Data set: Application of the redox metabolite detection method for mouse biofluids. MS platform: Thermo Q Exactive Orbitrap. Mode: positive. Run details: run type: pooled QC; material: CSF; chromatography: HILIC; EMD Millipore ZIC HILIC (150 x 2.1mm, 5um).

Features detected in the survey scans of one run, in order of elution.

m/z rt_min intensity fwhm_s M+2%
311.164 19.29 2.4e4 20 -
366.868 19.29 2.4e4 27 -
221.074 19.29 2.0e4 11 -
152.118 19.29 1.9e4 56 -
195.138 19.29 1.9e4 36 -
550.811 19.29 1.9e4 24 -
686.199 19.32 2.1e4 14 -
472.833 19.32 2.0e4 15 -
346.894 19.34 3.1e4 62 -
412.866 19.34 2.6e4 50 -
280.923 19.34 2.6e4 35 -
348.878 19.34 2.4e4 29 -
534.810 19.34 2.4e4 15 -
87.044 19.34 2.3e4 24 -
228.934 19.34 2.1e4 12 -
189.148 19.34 1.9e4 9 -
116.071 19.34 1.7e4 20 -
356.855 19.37 2.2e4 17 -
235.154 19.37 1.9e4 23 -
494.814 19.37 1.8e4 12 -
450.851 19.37 1.8e4 17 -
262.912 19.39 2.0e4 18 -
758.720 19.39 1.9e4 32 -
798.713 19.42 1.8e4 14 -
384.879 19.42 1.8e4 23 -
539.163 19.42 1.8e4 17 -
187.096 19.42 1.7e4 12 -
478.837 19.44 3.5e4 47 -
127.112 19.44 2.7e4 351 -
194.154 19.44 2.5e4 17 -
84.044 19.44 1.7e4 12 -
558.250 19.44 1.6e4 11 -
157.086 19.44 1.6e4 8 -
173.201 19.47 2.1e4 30 -
272.915 19.47 2.0e4 29 -
103.131 19.47 1.9e4 24 -
116.016 19.47 1.9e4 12 -
220.133 19.47 1.5e4 15 -
195.088 19.47 1.4e4 15 -
738.810 19.49 3.6e4 35 -
692.748 19.49 3.4e4 47 -
332.900 19.49 3.1e4 17 -
380.900 19.49 2.7e4 44 -
169.170 19.49 2.3e4 69 -
153.102 19.49 2.1e4 103 -
782.734 19.49 1.9e4 18 -
97.076 19.49 1.8e4 15 -
88.112 19.49 1.8e4 11 -
760.218 19.49 1.7e4 26 -
101.107 19.49 1.7e4 11 -
127.123 19.52 2.9e4 158 -
341.885 19.52 2.8e4 39 -
177.112 19.52 2.7e4 12 -
508.827 19.52 2.2e4 24 -
234.149 19.52 1.9e4 33 -
141.066 19.52 1.9e4 15 -
581.836 19.54 2.8e4 33 -
173.117 19.54 2.6e4 21 -
844.772 19.57 3.1e4 30 -
332.162 19.57 2.3e4 26 -
133.101 19.57 2.2e4 29 -
200.201 19.57 2.2e4 12 -
74.113 19.57 2.0e4 103 -
234.134 19.57 1.9e4 21 -
612.836 19.57 1.9e4 12 -
676.770 19.59 3.3e4 42 -
196.105 19.59 2.4e4 89 -
215.125 19.59 2.3e4 21 -
317.191 19.59 1.9e4 12 -
166.086 19.59 1.7e4 21 -
637.779 19.62 3.1e4 27 -
208.191 19.62 2.8e4 321 -
550.837 19.62 2.2e4 24 -
316.905 19.62 1.9e4 8 -
604.793 19.64 3.3e4 18 -
487.840 19.64 3.3e4 32 -
711.755 19.64 2.6e4 12 -
665.819 19.64 2.6e4 26 -
932.698 19.64 2.0e4 26 -
112.095 19.64 1.9e4 50 -
425.287 19.67 3.6e4 36 -
217.105 19.67 3.6e4 39 -
538.806 19.67 3.0e4 51 -
126.055 19.67 2.8e4 68 -
109.076 19.67 2.6e4 26 -
870.698 19.67 2.2e4 12 -
167.081 19.67 1.9e4 24 -
153.139 19.67 1.8e4 32 -
696.769 19.67 1.7e4 17 -
590.806 19.69 2.8e4 29 -
700.765 19.69 2.3e4 18 -
499.828 19.72 3.6e4 27 -
594.799 19.72 3.0e4 20 -
548.864 19.72 2.5e4 35 -
236.922 19.72 2.4e4 29 -
667.791 19.74 3.5e4 20 -
906.774 19.74 3.4e4 23 -
583.809 19.74 3.0e4 20 -
623.827 19.74 2.7e4 24 -
759.220 19.74 2.3e4 47 -
